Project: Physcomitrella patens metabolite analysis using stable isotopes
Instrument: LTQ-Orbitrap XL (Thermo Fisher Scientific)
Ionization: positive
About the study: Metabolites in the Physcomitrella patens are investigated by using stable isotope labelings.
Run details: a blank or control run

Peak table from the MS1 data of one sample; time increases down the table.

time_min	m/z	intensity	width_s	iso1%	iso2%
49.98	581.330	2.8e4	10	-	-
49.98	267.268	1.3e4	179	-	-
49.98	620.364	1.2e4	148	-	-
49.98	532.354	1.0e4	60	-	-
49.98	538.359	9.9e3	26	-	-
49.98	746.505	8.0e3	13	-	-
49.98	586.468	7.0e3	50	-	-
49.98	188.639	5.8e3	47	-	-
49.98	188.618	5.7e3	16	-	-
50.03	584.473	2.8e4	16	-	-
50.03	500.358	8.3e3	10	-	-
50.03	417.337	7.5e3	21	-	-
50.03	480.353	6.9e3	47	-	-
50.03	639.557	6.1e3	13	-	-
50.03	642.576	5.9e3	18	-	-
50.03	704.458	5.9e3	18	-	-
50.07	567.314	1.7e4	10	-	-
50.11	330.264	3.2e4	13	-	-
50.11	347.290	2.9e4	10	-	-
50.11	361.306	2.6e4	13	-	-
50.11	135.080	2.1e4	13	-	-
50.11	642.549	1.8e4	10	-	-
50.11	171.102	1.4e4	10	-	-
50.11	142.123	1.2e4	10	-	-
50.11	462.389	8.8e3	144	-	-
50.16	414.183	2.1e4	13	-	-
50.16	466.374	2.1e4	31	-	-
50.16	522.598	7.8e3	118	-	-
50.20	635.384	9.5e3	34	-	-
50.20	608.437	9.0e3	55	-	-
50.20	494.369	8.6e3	18	-	-
50.20	450.322	7.4e3	42	-	-
50.25	378.322	3.5e4	10	-	-
50.25	808.469	2.2e4	18	56	-
50.25	364.233	1.7e4	1121	-	-
50.25	683.361	1.7e4	10	-	-
50.25	836.501	1.6e4	16	-	-
50.25	579.394	1.5e4	16	-	-
50.25	712.375	1.5e4	16	-	-
50.25	492.281	1.3e4	84	-	-
50.25	555.314	1.2e4	13	-	-
50.25	536.307	1.2e4	237	-	-
50.25	730.510	1.1e4	26	-	-
50.25	327.201	1.0e4	26	-	-
50.25	500.307	9.6e3	182	-	-
50.25	458.348	8.3e3	42	-	-
50.25	603.430	7.9e3	24	-	-
50.25	432.332	7.5e3	21	-	-
50.25	580.333	7.3e3	37	-	-
50.29	516.426	3.5e4	58	30	-
50.29	492.353	2.5e4	18	-	-
50.29	384.347	2.4e4	16	-	-
50.29	198.165	1.1e4	63	-	-
50.29	613.165	1.1e4	171	-	-
50.29	466.265	1.1e4	158	-	-
50.29	468.281	9.2e3	206	-	-
50.29	672.541	8.3e3	42	-	-
50.29	570.349	7.6e3	29	-	-
50.29	733.530	7.5e3	24	-	-
50.29	448.382	7.5e3	16	-	-
50.29	589.414	7.5e3	24	-	-
50.33	693.455	3.4e4	24	34	-
50.33	488.395	1.6e4	174	-	-
50.33	1010.720	1.1e4	13	-	-
50.33	728.568	1.0e4	29	-	-
50.33	671.473	1.0e4	21	-	-
50.33	410.239	8.1e3	42	-	-
50.38	448.327	3.1e4	21	-	-
50.38	476.358	2.7e4	21	-	-
50.38	413.290	2.0e4	13	-	-
50.38	491.369	1.8e4	11	-	-
50.38	586.432	1.5e4	247	-	-
50.38	566.354	1.4e4	100	-	-
50.38	453.282	1.3e4	18	-	-
50.38	685.187	9.3e3	195	-	-
50.38	713.575	8.2e3	37	-	-
50.38	612.359	7.9e3	21	-	-
50.42	505.385	2.4e4	11	-	-
50.42	520.270	1.7e4	11	-	-
50.42	680.422	1.2e4	84	-	-
50.42	580.515	1.0e4	84	-	-
50.42	450.343	6.9e3	18	-	-
50.46	564.338	2.0e4	21	-	-
50.46	283.175	1.4e4	31	-	-
50.46	544.421	1.1e4	196	-	-
50.46	500.431	1.1e4	145	-	-
50.46	488.358	9.7e3	256	-	-
50.46	402.322	8.1e3	34	-	-
50.46	514.323	6.3e3	18	-	-
50.51	667.177	3.6e4	309	43	-
50.51	662.411	3.5e4	53	-	-
50.51	611.169	3.3e4	330	-	-
50.51	592.370	3.2e4	26	-	-
50.51	195.123	2.0e4	34	-	-
50.51	562.567	1.5e4	39	-	-
50.51	526.484	1.4e4	121	-	-
50.51	473.345	1.2e4	24	-	-
50.51	506.369	1.0e4	52	-	-
50.51	235.181	9.9e3	21	-	-
50.55	634.380	2.8e4	53	-	-
50.55	966.694	1.9e4	18	-	-
50.55	552.484	1.5e4	89	-	-
50.55	498.291	1.3e4	243	-	-
50.55	355.070	1.3e4	430	-	-
50.55	392.228	1.2e4	254	-	-
50.55	610.380	1.1e4	21	-	-
50.55	1012.305	8.3e3	29	-	-
50.55	732.490	7.3e3	16	-	-
50.55	600.483	7.1e3	21	-	-
50.60	446.348	1.5e4	79	-	-
50.60	602.390	1.3e4	21	-	-
50.60	507.336	1.2e4	45	-	-
50.60	595.154	1.1e4	225	-	-
50.60	652.391	1.0e4	245	-	-
50.60	548.416	9.8e3	63	-	-
50.64	429.319	2.1e4	32	-	-
50.64	560.416	1.9e4	85	-	-
50.64	555.314	1.5e4	11	-	-
50.64	476.286	1.5e4	230	-	-
50.64	663.415	1.4e4	42	-	-
50.64	588.583	1.4e4	26	-	-
50.64	760.544	1.2e4	13	-	-
50.64	568.333	1.2e4	368	-	-
50.64	576.447	9.1e3	29	-	-
50.64	466.265	9.0e3	45	-	-
50.64	760.521	8.7e3	16	-	-
50.68	466.317	3.6e4	21	-	-
50.68	564.375	3.5e4	121	30	-
50.68	532.421	2.1e4	121	-	-
50.68	641.572	1.9e4	283	-	-
50.68	407.337	1.8e4	32	-	-
50.68	239.149	1.8e4	29	-	-
50.68	478.338	1.5e4	29	-	-
50.68	674.521	1.0e4	100	-	-
50.68	676.394	9.4e3	154	-	-
50.68	530.369	8.9e3	58	-	-
50.68	588.375	8.7e3	18	-	-
50.68	656.546	8.6e3	32	-	-
50.68	883.277	8.5e3	42	-	-
50.73	584.474	1.8e4	11	-	-
50.73	722.433	1.0e4	137	-	-
50.73	172.956	1.0e4	42	-	-
50.73	422.290	9.7e3	21	-	-
50.73	690.479	7.6e3	42	-	-
50.77	328.285	3.0e4	71	-	-
50.77	720.453	2.7e4	145	-	-
50.77	715.591	2.4e4	301	41	-
50.77	482.384	2.2e4	13	-	-
50.77	460.327	2.1e4	24	-	-
50.77	422.275	1.9e4	127	-	-
50.77	282.279	1.8e4	42	-	-
50.77	514.447	1.7e4	68	-	-
50.77	464.359	1.3e4	13	-	-
50.77	640.614	1.2e4	34	-	-
50.77	612.168	1.2e4	259	-	-
50.77	518.333	1.2e4	360	-	-
50.77	638.608	1.2e4	160	-	-
50.77	608.437	1.1e4	42	-	-
50.77	552.636	1.1e4	147	-	-
50.77	608.364	1.0e4	286	-	-
50.77	728.567	9.2e3	13	-	-
50.77	580.405	8.7e3	16	-	-
50.77	378.249	8.1e3	89	-	-
50.82	477.354	2.0e4	18	-	-
50.82	505.385	2.0e4	10	-	-
50.82	454.353	1.9e4	13	-	-
50.82	432.296	1.6e4	74	-	-
50.82	642.515	1.3e4	50	-	-
50.82	848.574	1.2e4	34	-	-
50.82	492.317	1.1e4	576	-	-
50.82	669.173	1.1e4	257	-	-
50.82	554.317	1.0e4	210	-	-
50.82	730.510	9.3e3	21	-	-
50.82	678.443	9.3e3	92	-	-
50.82	654.406	9.2e3	50	-	-
50.86	363.311	3.5e4	34	-	-
50.86	476.322	1.1e4	500	-	-
50.86	558.437	9.9e3	201	-	-
50.86	448.254	9.9e3	55	-	-
50.86	549.383	8.6e3	45	-	-
50.86	702.479	8.5e3	21	-	-
50.90	517.393	3.2e4	205	-	-
50.90	464.322	2.1e4	32	-	-
50.90	815.215	1.9e4	140	55	-
50.90	1047.903	1.7e4	119	-	-
50.90	700.600	1.6e4	132	-	-
50.90	516.390	1.3e4	134	-	-
50.90	182.985	1.2e4	63	-	-
50.90	524.343	1.1e4	381	-	-
50.90	674.448	7.9e3	34	-	-
50.90	402.321	7.6e3	18	-	-
50.95	536.343	3.0e4	53	-	-
50.95	540.447	2.9e4	16	-	-
50.95	464.374	2.2e4	221	-	-
50.95	730.349	1.9e4	18	-	-
50.95	1018.695	1.8e4	37	-	-
50.95	953.858	1.7e4	129	63	-
50.95	472.363	1.6e4	45	-	-
50.95	420.351	1.0e4	50	-	-
50.95	730.583	9.5e3	34	-	-
